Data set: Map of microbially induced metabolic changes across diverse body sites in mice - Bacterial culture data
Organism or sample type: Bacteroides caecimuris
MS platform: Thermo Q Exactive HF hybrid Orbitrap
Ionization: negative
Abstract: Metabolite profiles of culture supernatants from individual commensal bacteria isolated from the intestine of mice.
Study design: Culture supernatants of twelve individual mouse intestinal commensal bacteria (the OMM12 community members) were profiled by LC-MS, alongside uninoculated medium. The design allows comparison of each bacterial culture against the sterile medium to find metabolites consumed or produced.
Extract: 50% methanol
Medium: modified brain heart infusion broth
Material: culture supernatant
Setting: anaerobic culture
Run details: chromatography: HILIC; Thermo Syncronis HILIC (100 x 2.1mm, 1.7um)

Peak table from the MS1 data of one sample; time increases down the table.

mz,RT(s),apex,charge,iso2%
249.001,96,4.0e4,-,-
110.035,96,2.0e4,-,-
125.024,96,1.7e4,-,-
352.132,96,1.4e4,-,-
130.087,97,1.0e5,1,-
87.045,97,4.6e4,-,-
296.064,97,3.4e4,-,-
245.095,97,3.3e4,-,-
194.085,97,2.7e4,-,-
144.890,97,2.6e4,-,-
115.943,97,2.5e4,-,-
96.960,97,2.3e4,-,-
231.967,97,2.0e4,-,-
310.139,97,1.9e4,-,-
142.943,97,1.8e4,-,-
265.147,97,1.7e4,-,-
201.022,97,1.3e4,-,-
227.066,98,8.1e4,-,-
237.978,98,6.7e4,-,-
57.975,98,6.0e4,-,-
127.001,98,5.4e4,-,-
194.905,98,4.0e4,-,-
267.889,98,4.0e4,-,-
215.996,98,3.0e4,-,-
129.020,98,3.0e4,-,-
126.998,98,3.0e4,-,-
157.870,98,2.0e4,-,-
230.081,98,2.0e4,-,-
431.086,98,1.8e4,-,-
269.887,98,1.7e4,-,-
354.238,98,1.6e4,-,-
255.134,98,1.6e4,-,-
290.895,98,1.5e4,-,-
301.139,98,1.4e4,-,-
124.954,98,1.4e4,-,-
468.131,98,8.7e4,1,-
155.034,98,8.2e4,-,-
170.990,98,7.9e4,-,-
158.938,98,4.2e4,-,-
398.064,98,3.1e4,-,-
402.911,98,2.9e4,-,-
334.113,98,2.8e4,-,-
56.980,98,2.6e4,-,-
88.040,98,1.4e4,-,-
188.941,98,1.3e4,-,-
204.069,99,1.0e5,1,-
220.097,99,5.8e4,1,-
117.008,99,3.7e4,-,-
170.988,99,3.6e4,-,-
210.076,99,3.1e4,-,-
229.082,99,3.1e4,-,-
229.936,99,3.0e4,-,-
325.183,99,2.5e4,-,-
177.022,99,2.2e4,-,-
269.916,99,2.0e4,-,-
212.038,99,1.8e4,-,-
69.009,99,1.4e4,-,-
130.033,99,1.2e4,-,-
187.941,99,9.8e4,-,-
116.035,99,7.3e4,-,-
224.802,99,6.3e4,-,-
168.066,99,4.6e4,-,-
206.988,99,3.6e4,-,-
136.861,99,3.5e4,-,-
226.801,99,2.5e4,-,-
470.147,99,2.4e4,-,-
177.040,99,2.2e4,-,-
196.060,99,1.9e4,-,-
166.050,99,1.3e4,-,-
222.962,99,1.3e4,-,-
136.862,100,1.0e5,-,-
232.931,100,5.1e4,-,-
157.872,100,3.1e4,-,-
225.915,100,2.5e4,-,-
271.931,100,2.0e4,-,-
243.097,100,1.8e4,-,-
265.040,100,1.5e4,-,-
415.159,100,1.5e4,-,-
97.029,100,1.3e4,-,-
214.917,101,6.4e4,-,-
128.928,101,3.6e4,-,-
100.925,101,2.5e4,-,-
114.949,101,1.8e4,-,-
216.914,101,1.4e4,-,-
102.937,101,9.7e4,-,-
263.043,101,5.1e4,-,-
412.052,101,2.5e4,-,-
167.836,101,2.1e4,-,-
169.833,101,2.1e4,-,-
117.340,101,2.0e4,-,-
237.923,101,1.8e4,-,-
277.859,101,1.7e4,-,-
98.024,101,1.6e4,-,-
146.927,102,5.2e4,-,-
145.926,102,5.1e4,-,-
178.940,102,1.8e4,-,-
99.027,102,1.8e4,-,-
116.681,102,6.7e4,1,-
120.026,102,5.1e4,-,-
93.009,102,2.9e4,-,-
